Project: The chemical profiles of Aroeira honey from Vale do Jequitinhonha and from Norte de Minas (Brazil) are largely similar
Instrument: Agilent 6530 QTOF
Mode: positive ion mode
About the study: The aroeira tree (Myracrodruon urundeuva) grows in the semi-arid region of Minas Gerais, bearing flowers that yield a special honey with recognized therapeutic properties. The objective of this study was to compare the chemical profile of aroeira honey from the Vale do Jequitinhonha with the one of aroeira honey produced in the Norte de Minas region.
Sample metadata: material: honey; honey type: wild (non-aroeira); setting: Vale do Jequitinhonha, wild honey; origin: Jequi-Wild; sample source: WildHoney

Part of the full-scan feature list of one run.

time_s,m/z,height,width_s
659,279.159,1.4e3,34
659,170.998,1.1e3,6
659,165.091,3.1e3,6
659,245.082,1.2e3,4
659,179.106,1.1e3,8
659,303.175,1.0e3,10
660,167.036,1.4e3,15
660,283.112,1.3e3,9
660,114.093,1.0e3,6
661,109.066,1.7e3,3
661,149.096,1.2e3,15
661,289.127,1.2e3,13
661,151.077,1.3e3,3
661,257.100,1.2e3,9
661,316.193,1.1e3,10
661,453.344,1.1e3,5
662,207.139,3.4e3,5
662,147.117,2.7e3,5
662,135.081,1.7e3,6
662,239.088,1.4e3,11
662,145.100,1.1e3,4
662,128.951,1.1e3,3
662,337.105,1.1e3,6
662,121.101,2.7e3,11
662,271.152,2.2e3,4
662,169.087,1.1e3,5
662,162.113,1.1e3,8
663,225.149,3.3e3,5
663,189.128,2.8e3,5
663,279.119,1.1e3,3
663,369.063,1.0e3,5
663,425.156,1.0e3,10
663,132.102,1.0e3,14
663,165.126,9.7e2,11
663,371.169,4.0e3,5
663,161.060,1.6e3,3
663,123.116,1.3e3,18
664,335.102,3.0e3,38
664,245.079,1.1e3,6
664,110.068,9.6e2,8
664,244.942,1.8e3,36
664,348.127,1.8e3,4
664,382.150,1.2e3,8
664,177.055,9.5e2,5
665,209.109,3.2e3,5
665,289.135,1.1e3,9
665,249.109,1.0e3,4
665,391.131,1.4e3,8
665,183.104,1.0e3,4
666,336.168,2.2e3,6
666,163.062,1.8e3,5
666,265.028,1.2e3,4
666,308.089,1.1e3,18
666,401.117,3.9e3,6
666,336.165,1.7e3,5
666,201.123,1.6e3,44
666,155.108,1.5e3,8
666,111.091,1.2e3,6
666,365.110,1.1e3,5
666,158.998,1.0e3,4
667,329.165,2.6e3,10
667,403.129,1.8e3,7
667,348.122,1.6e3,7
667,291.122,9.7e2,8
667,203.105,3.3e3,5
667,309.130,2.1e3,6
667,343.178,1.4e3,5
667,363.111,1.0e3,5
668,327.144,3.6e3,5
668,407.130,2.4e3,8
668,309.134,2.1e3,5
668,317.120,1.7e3,3
668,549.213,1.3e3,10
668,163.058,1.2e3,9
668,137.097,3.4e3,13
668,285.131,3.1e3,5
668,247.085,1.8e3,7
668,145.102,1.7e3,5
668,373.184,1.1e3,7
668,239.059,1.1e3,5
669,281.070,2.5e3,6
669,119.085,2.2e3,7
669,247.087,1.9e3,8
669,127.039,1.8e3,29
669,221.080,1.4e3,10
669,186.149,1.4e3,27
669,308.091,1.3e3,10
669,369.149,3.1e3,7
669,158.061,1.7e3,5
669,207.032,1.3e3,15
669,143.063,9.7e2,4
670,369.152,3.4e3,5
670,401.179,1.7e3,6
670,201.079,1.6e3,7
670,455.095,1.3e3,5
670,170.996,1.2e3,6
670,347.204,1.2e3,9
671,433.114,3.2e3,5
671,657.368,3.0e3,4
671,287.147,2.0e3,15
